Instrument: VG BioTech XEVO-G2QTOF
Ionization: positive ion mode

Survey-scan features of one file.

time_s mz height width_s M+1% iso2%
658 547.361 6.4e2 1 - -
658 649.405 4.2e2 3 - -
658 279.158 3.2e2 1 - -
658 240.155 4.6e2 1 - -
658 289.182 4.0e2 1 - -
658 249.148 3.5e2 3 - -
658 245.115 3.3e2 2 - -
659 482.406 7.1e2 6 32 -
659 383.261 5.7e2 2 - -
659 136.019 3.7e2 0 - -
659 316.201 6.6e2 5 - -
659 382.253 6.3e2 1 - -
659 503.330 6.1e2 2 - -
659 102.127 5.8e2 2 - -
659 268.078 3.7e2 1 - -
659 399.255 3.4e2 1 - -
659 297.239 4.0e2 1 - -
659 343.227 3.2e2 3 - -
659 702.539 3.1e2 1 - -
659 632.398 3.2e2 1 - -
659 526.436 5.6e2 2 - -
659 124.086 4.0e2 1 - -
659 221.154 3.4e2 2 - -
659 627.669 3.4e2 1 - -
659 151.095 3.1e2 3 - -
659 153.137 5.6e2 1 - -
659 179.069 5.5e2 2 - -
659 451.286 4.8e2 2 - -
659 639.305 3.5e2 1 - -
659 595.286 3.2e2 1 - -
659 482.401 5.2e2 1 - -
659 598.635 4.9e2 1 - -
659 654.330 3.3e2 1 - -
659 130.157 3.2e2 4 - -
659 415.287 4.8e2 1 - -
659 391.288 4.6e2 1 - -
659 679.447 3.6e2 1 - -
659 202.180 3.4e2 1 - -
659 195.122 3.2e2 3 - -
660 721.372 7.2e2 1 - -
660 317.208 5.3e2 3 - -
660 341.211 4.5e2 2 - -
660 547.367 3.7e2 3 - -
660 163.111 6.9e2 6 - -
660 675.268 5.0e2 1 - -
660 354.406 4.6e2 4 - -
660 187.128 3.9e2 1 - -
660 265.253 3.6e2 1 - -
660 451.279 3.6e2 3 - -
660 422.385 3.2e2 1 - -
660 237.220 3.9e2 1 - -
660 268.082 3.3e2 1 - -
660 299.703 3.1e2 2 - -
660 459.302 4.7e2 1 - -
660 377.197 4.1e2 2 - -
660 438.383 3.5e2 1 - -
660 675.258 5.3e2 2 - -
660 415.271 3.9e2 1 - -
660 268.086 3.0e2 2 - -
660 635.418 4.1e2 4 - -
660 654.339 3.8e2 1 - -
660 570.460 3.5e2 1 - -
660 207.159 3.4e2 1 - -
660 679.436 3.2e2 3 - -
660 600.418 7.8e2 2 - -
660 631.397 4.7e2 1 - -
660 394.354 3.7e2 1 - -
660 124.088 3.6e2 3 - -
660 341.212 7.3e2 1 26 -
660 633.421 7.1e2 1 - -
660 268.273 6.5e2 3 - -
660 721.387 5.0e2 1 - -
660 421.345 4.0e2 1 - -
660 591.382 3.4e2 2 - -
660 617.432 6.0e2 1 - -
660 279.096 3.3e2 1 - -
661 163.113 5.3e2 1 - -
661 752.226 4.0e2 1 56 -
661 371.254 3.5e2 1 - -
661 459.316 4.8e2 2 - -
661 225.168 5.6e2 3 - -
661 763.236 3.7e2 2 64 -
661 710.213 7.5e2 1 - -
661 299.202 6.4e2 1 - -
661 289.179 5.6e2 1 - -
661 297.244 5.4e2 1 - -
661 633.415 4.5e2 3 - -
661 255.234 4.1e2 2 - -
661 153.128 4.0e2 1 - -
661 251.184 3.3e2 1 - -
661 732.135 3.2e2 1 - -
661 104.106 4.5e2 2 - -
661 316.208 5.3e2 1 - -
661 268.080 3.6e2 1 - -
661 335.200 3.6e2 2 - -
661 415.290 3.5e2 1 - -
661 710.201 7.5e2 1 - -
661 356.357 6.1e2 3 - -
661 637.313 5.3e2 1 - -
661 752.208 5.1e2 2 - -
661 354.410 4.4e2 3 - -
661 377.192 3.3e2 2 - -
661 591.402 3.3e2 2 - -
661 634.426 3.1e2 1 - -
662 778.249 5.2e2 1 - -
662 268.275 4.3e2 2 - -
662 245.115 3.8e2 1 - -
662 340.288 3.8e2 1 - -
662 482.414 3.4e2 1 - -
662 383.258 4.2e2 1 - -
662 626.659 4.6e2 1 - -
662 793.268 8.0e2 1 - -
662 279.159 3.4e2 2 - -
662 503.335 5.2e2 1 - -
662 459.304 4.4e2 1 - -
662 136.021 4.2e2 3 - -
662 255.229 4.2e2 2 - -
662 591.392 3.5e2 4 - -
662 202.177 3.3e2 2 - -
662 171.139 5.9e2 1 - -
662 777.264 6.3e2 1 - -
662 153.139 3.8e2 3 - -
662 142.098 3.4e2 1 - -
663 284.259 3.3e2 1 - -
663 207.163 3.2e2 1 - -
663 341.212 4.6e2 2 - -
663 268.085 3.4e2 1 - -
663 251.187 3.1e2 1 - -
663 299.202 3.7e2 3 - -
663 441.261 6.1e2 1 - -
663 255.234 5.8e2 1 - -
663 284.271 4.7e2 1 - -
663 207.159 4.5e2 4 - -
663 438.380 4.2e2 3 - -
663 609.312 3.9e2 2 - -
663 356.345 3.8e2 1 - -
663 459.299 3.2e2 2 - -
663 482.405 4.5e2 1 - -
663 421.354 3.6e2 2 - -
663 187.126 4.2e2 2 - -
663 356.353 5.4e2 1 - -
663 377.318 4.8e2 1 33 -
663 282.252 4.3e2 3 - -
664 617.421 4.9e2 2 - -
664 235.181 4.2e2 1 - -
664 377.199 3.5e2 2 - -
664 225.169 7.9e2 1 - -
664 547.356 3.6e2 2 - -
664 297.245 3.6e2 2 - -
664 279.096 3.3e2 1 - -
664 391.282 4.3e2 1 - -
664 170.096 3.6e2 7 - -
664 611.324 6.0e2 1 - -
664 316.201 3.8e2 2 - -
664 333.297 3.7e2 3 - -
664 236.144 3.2e2 2 - -
664 794.250 6.0e2 1 - -
664 268.271 3.5e2 2 - -
664 268.275 3.9e2 1 - -
664 525.223 3.6e2 1 - -
664 600.414 5.9e2 5 - -
664 153.138 4.6e2 2 - -
664 354.414 3.4e2 2 - -
665 339.343 6.7e2 2 - -
665 245.117 4.6e2 1 - -
665 459.304 3.3e2 1 - -
665 382.238 3.3e2 1 - -
665 271.287 4.6e2 1 - -
665 600.404 3.5e2 1 - -
665 616.415 8.0e2 2 - -
665 255.232 4.0e2 4 - -
665 793.249 8.8e2 3 - -
666 153.135 6.7e2 1 - -
666 236.143 3.6e2 1 - -
666 240.161 5.6e2 4 - -
666 202.183 3.8e2 1 - -
666 794.248 3.6e2 1 - -
666 268.088 3.1e2 1 - -
666 207.156 5.3e2 1 - -
666 381.239 5.9e2 1 - -
666 315.201 4.7e2 1 - -
666 391.294 3.1e2 1 - -
666 240.158 5.0e2 1 - -
666 279.230 3.6e2 1 - -
666 289.138 3.1e2 1 - -
667 794.259 3.2e2 2 - -
667 251.191 3.2e2 1 - -
667 265.253 7.8e2 2 - -
667 371.104 3.9e2 1 - -
667 616.401 5.1e2 1 - -
667 163.108 4.3e2 2 - -
667 391.277 3.5e2 2 - -
667 200.164 3.4e2 2 - -
667 391.283 3.0e2 1 - -
667 149.021 5.0e2 1 - -
667 254.154 4.3e2 1 - -
667 617.413 3.9e2 1 - -
668 245.113 4.6e2 2 - -
668 435.290 3.9e2 1 - -
668 235.178 3.7e2 1 - -
